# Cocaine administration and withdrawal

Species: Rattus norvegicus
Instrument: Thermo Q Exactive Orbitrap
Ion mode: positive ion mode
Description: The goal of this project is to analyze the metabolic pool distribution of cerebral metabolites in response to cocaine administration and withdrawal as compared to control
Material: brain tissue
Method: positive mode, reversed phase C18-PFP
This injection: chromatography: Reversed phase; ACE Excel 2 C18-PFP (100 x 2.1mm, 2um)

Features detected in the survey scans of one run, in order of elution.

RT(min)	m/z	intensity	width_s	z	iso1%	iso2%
5.58	422.2	3.6e5	2	1	32	-
5.58	427.4	3.5e5	2	1	26	-
5.58	296.1	3.9e5	1	1	24	-
5.58	301.3	2.1e5	2	1	23	-
5.58	279.2	2.0e5	2	1	25	-
5.58	718.3	1.5e5	3	1	46	-
5.60	456.2	4.6e5	2	1	38	9
5.61	461.4	1.7e5	2	1	34	21
5.61	96.8	1.5e5	3	-	-	-
5.62	398.2	2.6e5	2	1	29	-
5.62	161.0	1.8e5	23	-	-	-
5.62	403.4	2.2e5	4	1	28	-
5.63	351.3	5.0e5	2	1	27	-
5.63	346.2	4.5e5	2	1	27	-
5.65	666.3	4.5e6	2	1	37	8
5.65	671.6	1.8e6	2	1	37	11
5.65	649.2	4.9e5	2	1	43	9
5.66	322.2	6.8e5	1	1	23	4
5.66	327.3	5.5e5	2	1	25	-
5.66	305.3	4.2e5	1	1	24	-
5.66	348.1	3.9e5	1	1	32	-
5.66	353.4	3.2e5	2	1	26	-
5.69	374.1	4.0e6	2	1	20	4
5.69	734.7	3.0e6	2	1	24	-
5.69	379.4	2.2e6	2	1	20	4
5.69	357.2	6.1e5	2	1	29	-
5.69	733.4	2.1e5	2	-	-	-
5.70	348.2	8.2e5	2	1	24	5
5.70	353.3	6.7e5	2	1	25	-
5.70	331.3	2.0e5	2	-	-	-
5.74	738.4	2.3e6	2	1	36	10
5.74	378.3	4.7e5	2	-	-	-
5.74	743.7	3.0e5	2	1	55	18
5.77	324.1	2.0e5	2	1	27	7
5.77	300.2	1.7e5	2	-	-	-
5.82	610.2	2.7e5	5	-	-	-
5.82	167.2	1.5e5	6	-	-	-
5.83	810.4	4.6e5	2	1	47	16
5.83	414.3	1.9e5	2	1	42	-
5.83	355.3	1.8e5	2	-	-	-
5.85	608.4	2.2e5	10	-	-	-
5.86	391.1	4.4e5	2	1	31	28
5.86	413.4	2.1e5	2	-	-	-
5.87	376.1	2.0e6	2	1	22	-
5.87	381.4	1.0e6	2	1	23	5
5.87	388.1	5.3e5	2	1	13	13
5.87	359.2	3.3e5	2	1	33	6
5.87	740.0	3.1e5	1	-	-	-
5.87	371.1	1.6e5	3	1	33	-
5.88	375.5	1.6e5	3	-	-	-
5.89	738.6	2.0e5	3	-	-	-
5.95	417.4	5.0e5	2	1	27	-
5.95	454.0	3.2e5	3	1	39	11
5.95	410.5	1.8e5	2	-	-	-
5.96	805.3	1.7e7	3	1	41	-
5.96	811.0	6.4e6	2	1	54	13
5.96	810.3	1.6e6	3	-	-	-
5.96	411.6	8.1e5	2	1	16	6
5.96	265.0	2.7e5	2	1	10	-
5.96	153.1	2.5e5	2	1	6	-
5.96	185.1	2.0e5	2	-	-	-
5.96	826.5	1.8e5	2	1	33	-
5.96	620.5	1.8e5	2	-	-	-
5.96	622.6	1.6e5	2	-	-	-
5.96	802.1	1.5e5	2	-	-	-
5.96	395.1	8.3e6	2	1	26	4
5.96	623.5	1.3e6	2	-	-	-
5.96	624.5	1.2e6	2	1	52	12
5.96	808.7	3.2e5	2	-	-	-
5.96	619.5	1.7e5	2	-	-	-
5.97	503.2	1.9e5	2	1	39	-
5.97	896.7	1.5e5	3	1	55	-
5.99	174.9	5.2e5	3	-	-	-
5.99	206.6	4.7e5	3	1	23	-
5.99	328.7	4.0e5	3	1	37	-
6.00	172.9	8.2e5	3	-	-	-
6.00	204.7	7.4e5	3	1	8	-
6.00	330.7	3.4e5	3	1	20	-
6.00	177.0	2.7e5	3	-	-	-
6.00	332.7	1.4e5	2	1	30	-
6.00	326.7	3.1e5	3	-	-	-
6.00	208.7	2.6e5	3	-	-	-
6.00	256.8	1.5e5	2	1	11	23
6.09	608.3	2.1e5	16	-	-	-
6.10	610.3	1.5e5	7	-	-	-
6.11	636.2	2.6e5	3	1	43	-
6.14	338.4	1.5e5	2	1	28	-
6.18	282.6	1.7e5	11	-	-	-
6.20	186.9	1.8e5	11	-	-	-
6.20	642.1	1.5e5	7	1	44	-
6.25	139.1	2.9e5	6	-	-	-
6.25	153.1	1.5e5	9	-	-	-
6.28	145.1	4.8e5	12	-	-	-
6.28	181.0	3.7e5	24	-	-	-
6.28	182.0	2.7e5	5	1	21	-
6.28	125.1	2.4e5	10	1	9	-
6.28	180.3	2.1e5	24	-	-	-
6.29	195.2	2.1e5	15	-	-	-
6.31	195.8	1.0e6	10	1	15	-
6.33	96.8	5.4e5	14	1	4	-
